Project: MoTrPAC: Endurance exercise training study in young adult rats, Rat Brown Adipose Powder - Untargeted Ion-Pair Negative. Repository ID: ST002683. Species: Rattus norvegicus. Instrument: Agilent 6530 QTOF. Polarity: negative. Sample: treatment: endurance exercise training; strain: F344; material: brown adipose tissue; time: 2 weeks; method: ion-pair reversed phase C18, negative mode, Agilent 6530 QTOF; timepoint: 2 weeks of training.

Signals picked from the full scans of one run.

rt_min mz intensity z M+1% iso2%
6.76 467.901 4.5e3 - - -
6.76 1130.958 4.1e3 1 29 55
6.76 1194.996 4.1e3 1 36 63
6.76 994.985 4.0e3 - - -
6.76 468.900 3.9e3 - - -
6.76 1188.984 3.9e3 - - -
6.76 1083.986 3.7e3 - - -
6.76 592.936 3.3e3 - - -
6.76 666.058 3.2e3 - - -
6.76 764.948 3.2e3 - - -
6.76 1163.053 3.1e3 - - -
6.76 472.903 3.0e3 - - -
6.76 1034.942 2.8e3 - - -
6.76 1105.978 2.8e3 1 93 -
6.76 1119.002 2.7e3 - - -
6.76 469.901 2.6e3 - - -
6.76 272.952 2.5e3 - - -
6.76 840.943 2.5e3 - - -
6.78 178.884 5.2e3 - - -
6.80 502.987 7.3e3 - - -
6.80 504.984 3.3e3 - - -
6.81 485.014 1.3e4 1 12 -
6.81 373.023 1.1e4 - - -
6.81 506.997 5.1e3 - - -
6.81 679.010 3.8e3 - - -
6.81 524.969 2.9e3 - - -
6.81 513.014 2.5e3 - - -
6.83 435.021 1.2e4 1 13 34
6.83 59.014 1.1e4 - - -
6.83 491.031 1.1e4 - - -
6.83 261.029 9.1e3 - - -
6.83 379.039 6.3e3 - - -
6.83 445.049 5.5e3 - - -
6.83 395.004 4.9e3 - - -
6.83 313.005 4.5e3 - - -
6.83 611.045 3.8e3 - - -
6.85 305.055 1.2e4 - - -
6.85 355.099 8.2e3 - - -
6.85 543.077 6.9e3 - - -
6.85 866.079 6.2e3 - - -
6.85 431.087 5.7e3 1 41 -
6.85 439.031 5.5e3 - - -
6.85 389.035 5.3e3 - - -
6.85 457.003 5.2e3 - - -
6.85 387.058 4.6e3 - - -
6.85 561.050 4.2e3 - - -
6.85 352.956 3.4e3 - - -
6.85 311.072 3.0e3 - - -
6.85 499.051 3.0e3 - - -
6.85 425.030 2.4e3 - - -
6.85 595.045 2.4e3 - - -
6.86 218.981 6.2e3 - - -
6.86 694.067 5.9e3 - - -
6.86 844.098 5.9e3 - - -
6.86 688.054 5.0e3 - - -
6.86 574.100 4.8e3 - - -
6.86 1023.131 4.8e3 - - -
6.86 966.001 4.2e3 - - -
6.86 323.028 3.4e3 - - -
6.86 642.065 3.3e3 - - -
6.86 318.076 3.2e3 - - -
6.86 1017.973 3.1e3 - - -
6.86 1039.099 3.1e3 - - -
6.86 760.101 2.7e3 - - -
6.86 770.061 2.5e3 - - -
6.86 1189.131 2.4e3 - - -
6.88 1001.150 1.2e4 - - -
6.88 845.103 7.7e3 1 32 23
6.88 598.046 7.2e3 - - -
6.88 927.113 6.1e3 1 39 -
6.88 189.040 5.9e3 - - -
6.88 1017.117 5.2e3 - - -
6.88 580.121 5.1e3 - - -
6.88 995.134 5.1e3 1 68 -
6.88 534.009 5.0e3 - - -
6.88 530.076 4.6e3 - - -
6.88 1173.159 3.6e3 - - -
6.88 924.107 3.1e3 - - -
6.88 1099.127 2.7e3 - - -
6.88 555.991 2.7e3 - - -
6.88 220.977 2.5e3 - - -
6.88 801.125 2.4e3 - - -
6.90 1136.219 1.2e4 1 57 27
6.90 976.163 1.2e4 1 37 63
6.90 128.035 7.8e3 - - -
6.90 902.126 5.4e3 1 35 -
6.90 228.099 5.4e3 - - -
6.90 1130.200 5.1e3 1 50 38
6.90 160.007 4.6e3 - - -
6.90 1114.237 3.9e3 1 62 -
6.90 905.131 3.3e3 - - -
6.90 346.055 3.2e3 - - -
6.90 1172.160 2.9e3 - - -
6.90 1159.790 2.6e3 - - -
6.90 740.040 2.4e3 - - -
6.91 288.066 9.9e3 - - -
6.91 143.046 9.8e3 - - -
6.91 254.078 8.9e3 - - -
6.91 998.144 8.0e3 1 48 58
6.91 1152.187 7.9e3 1 51 41
6.91 942.225 6.6e3 - - -
6.91 936.196 5.8e3 1 46 -
6.91 383.979 5.6e3 - - -
6.91 1158.198 5.6e3 1 52 45
6.91 409.983 5.6e3 - - -
6.91 666.074 4.8e3 - - -
6.91 177.034 4.1e3 - - -
6.91 210.089 3.8e3 - - -
6.91 260.089 3.6e3 - - -
6.91 841.094 3.6e3 - - -
6.91 741.041 3.4e3 - - -
6.91 404.006 3.4e3 - - -
6.91 739.043 3.0e3 - - -
6.91 358.991 2.9e3 - - -
6.91 129.020 2.8e3 - - -
6.91 433.956 2.7e3 - - -
6.91 536.004 2.6e3 - - -
6.91 429.969 2.4e3 - - -
6.91 178.844 2.4e3 - - -
6.93 1059.177 1.2e4 1 48 29
6.93 476.076 1.0e4 1 24 -
6.93 1002.152 9.0e3 1 46 31
6.93 1062.181 8.7e3 1 46 -
6.93 498.102 8.4e3 - - -
6.93 191.020 8.4e3 - - -
6.93 986.188 7.4e3 1 44 37
6.93 755.099 7.3e3 1 37 -
6.93 749.083 7.3e3 1 32 -
6.93 691.062 5.7e3 1 29 54
6.93 1174.168 5.0e3 1 44 -
6.93 802.164 3.9e3 - - -
6.93 735.059 3.5e3 - - -
6.93 771.065 3.4e3 - - -
6.93 1084.163 3.4e3 1 59 -
6.93 895.170 3.3e3 - - -
6.93 1192.141 3.2e3 1 57 67
6.93 831.132 3.0e3 - - -
6.93 508.100 3.0e3 - - -
6.93 197.056 3.0e3 - - -
6.93 1020.125 3.0e3 1 58 61
6.93 180.842 3.0e3 - - -
6.93 431.960 3.0e3 - - -
6.93 1096.123 2.9e3 1 89 -
6.93 1075.144 2.8e3 - - -
6.93 1018.125 2.7e3 - - -
6.93 943.080 2.6e3 - - -
6.93 1180.179 2.5e3 - - -
6.93 768.061 2.4e3 - - -
6.95 522.054 1.1e4 1 20 -
6.95 338.066 7.5e3 - - -
6.95 427.983 7.5e3 - - -
6.95 629.114 7.2e3 1 23 -
6.95 679.105 7.0e3 - - -
6.95 344.030 6.8e3 - - -
6.95 752.093 6.2e3 1 41 -
6.95 442.001 5.3e3 - - -
6.95 1078.151 5.0e3 1 39 -
6.95 517.060 4.5e3 - - -
6.95 867.085 3.8e3 - - -
6.95 1081.160 3.7e3 - - -
6.95 1024.136 3.7e3 1 52 -
6.95 851.118 3.3e3 - - -
6.95 1100.129 3.3e3 - - -
6.95 1196.151 2.9e3 - - -
6.95 620.029 2.7e3 - - -
6.95 853.078 2.7e3 - - -
6.95 1087.023 2.4e3 - - -
6.95 949.094 2.4e3 - - -
6.96 486.047 1.2e4 1 30 -
6.96 617.185 8.5e3 - - -
6.96 448.017 7.6e3 1 27 -
6.96 391.053 7.3e3 - - -
6.96 508.028 6.3e3 - - -
6.96 413.036 4.7e3 - - -
6.96 588.088 3.7e3 - - -
6.96 524.005 2.9e3 - - -
6.96 418.067 2.9e3 - - -
6.96 176.936 2.6e3 - - -
6.96 1119.103 2.5e3 - - -
6.98 366.026 8.2e3 - - -
6.98 462.033 7.9e3 - - -
6.98 310.102 6.5e3 - - -
6.98 432.043 6.2e3 - - -
6.98 456.016 4.7e3 - - -
6.98 460.133 4.3e3 - - -
6.98 382.050 3.7e3 - - -
6.98 498.057 3.1e3 - - -
6.98 399.975 2.9e3 - - -
6.98 514.044 2.7e3 - - -
6.98 360.010 2.7e3 - - -
6.98 560.007 2.6e3 - - -
6.98 569.204 2.5e3 - - -
6.98 533.229 2.5e3 - - -
6.98 465.982 2.4e3 - - -
6.98 482.114 2.4e3 - - -
7.00 110.986 5.3e3 - - -
7.00 446.097 5.0e3 - - -
7.00 304.982 4.2e3 - - -
7.00 296.974 3.8e3 - - -
7.01 290.961 6.9e3 - - -
